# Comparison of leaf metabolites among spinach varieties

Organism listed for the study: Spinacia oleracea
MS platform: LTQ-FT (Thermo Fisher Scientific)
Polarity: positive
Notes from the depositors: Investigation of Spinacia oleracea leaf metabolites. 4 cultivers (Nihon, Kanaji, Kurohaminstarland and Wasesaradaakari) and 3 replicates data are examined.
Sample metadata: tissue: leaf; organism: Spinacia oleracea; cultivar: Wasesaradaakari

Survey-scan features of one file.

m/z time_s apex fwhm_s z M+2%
493.155 991 1.3e4 10 - -
307.168 995 1.7e4 11 - -
294.264 995 1.3e4 21 - -
267.236 995 6.0e3 21 - -
376.043 998 1.0e4 13 - -
819.218 1000 2.7e4 9 - -
224.185 1000 1.2e4 31 - -
553.261 1000 7.6e3 22 - -
236.184 1002 2.6e4 29 - -
609.263 1002 1.2e4 22 - -
356.155 1002 1.2e4 15 - -
195.088 1002 5.8e3 40 - -
377.041 1004 3.7e4 53 - -
732.269 1004 1.2e4 15 - -
710.192 1006 3.4e4 17 1 -
189.017 1006 4.2e3 15 - -
810.879 1008 1.4e4 285 - -
212.055 1008 1.0e4 15 - -
541.281 1008 1.0e4 49 - -
461.205 1011 2.6e4 8 - -
379.038 1011 2.5e4 62 - -
810.398 1011 1.8e4 56 - -
249.206 1011 1.4e4 32 - -
406.134 1013 2.5e4 24 - -
389.107 1013 2.4e4 6 - -
247.127 1015 2.5e4 5 - -
304.641 1015 8.9e3 71 - -
593.181 1015 7.5e3 13 - -
142.097 1016 1.4e4 26 - -
143.118 1016 1.0e4 24 - -
188.019 1016 6.2e3 41 - -
102.548 1018 1.1e4 7 - -
605.281 1020 3.3e4 11 - -
224.181 1020 4.8e3 12 - -
236.183 1021 2.1e4 8 - -
300.201 1021 1.4e4 8 - -
634.117 1024 3.3e4 8 - -
791.893 1026 2.7e4 8 - -
810.433 1026 7.6e3 17 - -
633.496 1028 7.3e3 8 - -
394.336 1030 9.1e3 9 - -
386.202 1032 1.2e4 10 - -
266.232 1034 3.9e4 23 1 -
377.041 1034 3.4e4 15 - -
1119.724 1034 1.7e4 57 - -
627.155 1034 1.4e4 8 - -
609.262 1034 1.0e4 45 - -
473.201 1036 2.0e4 13 - -
508.239 1036 1.5e4 13 - -
612.207 1036 1.3e4 97 - -
294.264 1036 1.2e4 45 - -
533.150 1036 9.2e3 9 - -
1095.475 1039 3.7e4 7 - -
550.176 1039 3.6e4 19 1 -
1095.274 1039 3.2e4 9 - -
810.448 1039 5.1e3 13 - -
540.946 1041 2.8e4 42 - -
810.398 1041 1.2e4 54 - -
324.207 1041 1.1e4 31 - -
1123.676 1041 6.1e3 24 - -
236.184 1043 2.7e4 39 - -
143.118 1043 7.9e3 23 - -
189.018 1043 4.8e3 28 - -
1103.699 1045 5.9e3 25 - -
488.216 1047 2.3e4 9 - -
249.206 1047 1.5e4 41 - -
224.185 1047 1.5e4 44 - -
610.211 1047 8.5e3 88 - -
188.019 1047 6.0e3 43 - -
268.081 1054 2.7e4 13 - -
810.900 1054 1.6e4 20 - -
266.227 1054 4.1e3 21 - -
457.112 1056 2.2e4 15 - -
378.031 1056 2.0e4 67 - -
220.100 1056 8.6e3 28 - -
818.412 1056 8.4e3 26 - -
195.087 1056 5.5e3 24 - -
1054.050 1064 1.9e4 9 - -
142.097 1064 1.6e4 46 - -
369.166 1064 1.5e4 15 - -
1054.717 1064 1.3e4 17 - -
540.612 1067 3.7e4 70 - -
198.185 1067 1.3e4 30 - -
235.182 1067 1.2e4 11 - -
539.624 1067 9.1e3 15 - -
359.750 1067 8.6e3 13 - -
266.232 1069 3.8e4 38 - -
440.148 1069 2.5e4 9 - -
399.164 1069 1.6e4 11 - -
470.357 1069 8.1e3 41 - -
818.271 1071 2.2e4 18 - -
398.202 1071 1.5e4 8 - -
224.185 1071 1.1e4 16 - -
324.207 1073 1.0e4 15 - -
553.261 1073 7.0e3 17 - -
951.261 1075 3.9e4 11 - -
143.118 1075 6.9e3 23 - -
142.097 1077 1.9e4 26 - -
331.479 1080 1.6e4 7 - -
341.494 1081 2.9e4 7 - -
382.029 1081 9.0e3 12 - -
266.232 1083 3.9e4 17 - -
449.529 1083 3.7e4 6 - -
607.202 1083 2.1e4 17 - -
573.313 1084 2.1e4 8 - -
804.292 1086 1.4e4 15 - -
637.224 1090 4.6e4 10 - -
796.528 1090 4.2e4 10 - -
359.749 1090 2.0e4 12 - -
539.614 1090 1.9e4 47 - -
539.621 1091 3.0e4 14 - -
810.934 1091 1.1e4 30 - -
609.299 1091 1.1e4 25 - -
249.206 1094 1.8e4 27 - -
609.264 1094 1.2e4 34 - -
819.219 1096 3.2e4 6 - -
236.184 1096 2.3e4 16 - -
671.181 1100 2.9e4 10 - -
471.186 1102 1.9e4 15 - -
506.223 1102 1.6e4 9 - -
236.184 1104 2.4e4 19 - -
612.208 1106 1.2e4 50 - -
324.207 1106 7.1e3 35 - -
380.024 1106 5.0e3 17 - -
377.041 1109 3.6e4 82 1 -
951.261 1109 2.2e4 11 - -
473.201 1109 1.3e4 13 - -
407.167 1109 9.6e3 11 - -
294.264 1111 8.2e3 11 - -
198.185 1115 1.0e4 15 - -
521.186 1117 2.4e4 8 - -
376.042 1117 1.6e4 28 - -
266.233 1119 3.8e4 15 - -
810.433 1119 1.0e4 72 - -
792.530 1122 4.3e4 8 - -
1043.943 1122 4.0e4 8 - -
379.038 1122 2.8e4 19 - -
142.097 1122 2.8e4 31 - -
539.619 1122 2.2e4 19 - -
224.185 1122 1.7e4 47 - -
609.263 1124 1.4e4 27 - -
269.812 1124 1.3e4 19 - -
359.746 1126 1.3e4 15 - -
521.201 1130 2.3e4 11 - -
142.098 1130 2.0e4 13 - -
810.399 1130 1.3e4 38 - -
198.185 1130 9.4e3 11 - -
307.121 1130 9.1e3 9 - -
1119.725 1132 1.2e4 24 - -
280.081 1134 1.5e4 10 - -
541.281 1134 9.6e3 18 - -
1025.048 1137 2.8e4 16 - -
995.265 1137 2.7e4 10 - -
469.353 1137 1.4e4 24 1 -
294.264 1137 1.0e4 24 - -
195.088 1137 5.7e3 14 - -
266.232 1139 4.3e4 45 - -
391.284 1139 9.6e3 42 - -
536.197 1141 2.8e4 12 - -
357.118 1144 2.7e4 10 - -
142.098 1146 2.1e4 12 - -
395.100 1148 2.8e4 8 - -
827.165 1148 2.0e4 8 - -
376.031 1148 1.4e4 42 - -
800.195 1150 3.0e4 8 - -
394.588 1150 2.0e4 8 - -
963.359 1152 4.3e4 13 3 -
394.338 1157 2.6e4 13 - -
811.382 1157 9.7e3 60 - -
1495.715 1159 3.1e4 13 - -
142.097 1159 2.9e4 24 - -
376.043 1159 1.7e4 29 - -
1006.324 1159 1.6e4 17 - -
382.029 1159 1.5e4 34 - -
223.413 1159 9.8e3 15 - -
143.118 1159 9.6e3 15 - -
1128.427 1163 4.0e4 6 - -
1128.261 1163 3.8e4 6 - -
1128.594 1163 3.5e4 8 - -
236.184 1163 3.1e4 65 - -
609.264 1163 1.6e4 22 - -
236.092 1165 3.2e4 9 - -
357.118 1165 2.7e4 9 - -
307.121 1165 1.7e4 22 - -
404.228 1167 4.4e4 12 - -
988.469 1167 9.9e3 11 2 -
469.354 1171 1.5e4 43 - -
207.159 1171 6.8e3 14 - -
387.192 1171 6.4e3 14 - -
540.612 1173 2.9e4 37 - -
641.219 1173 2.4e4 8 - -
307.121 1175 1.8e4 20 - -
647.832 1175 1.2e4 11 - -
1005.713 1177 4.6e4 13 3 -
266.232 1177 4.4e4 23 - -
706.453 1177 3.1e4 11 - -
411.128 1177 2.4e4 10 - -
446.166 1177 2.1e4 10 - -
706.725 1177 2.0e4 18 - -
570.218 1177 1.2e4 13 - -
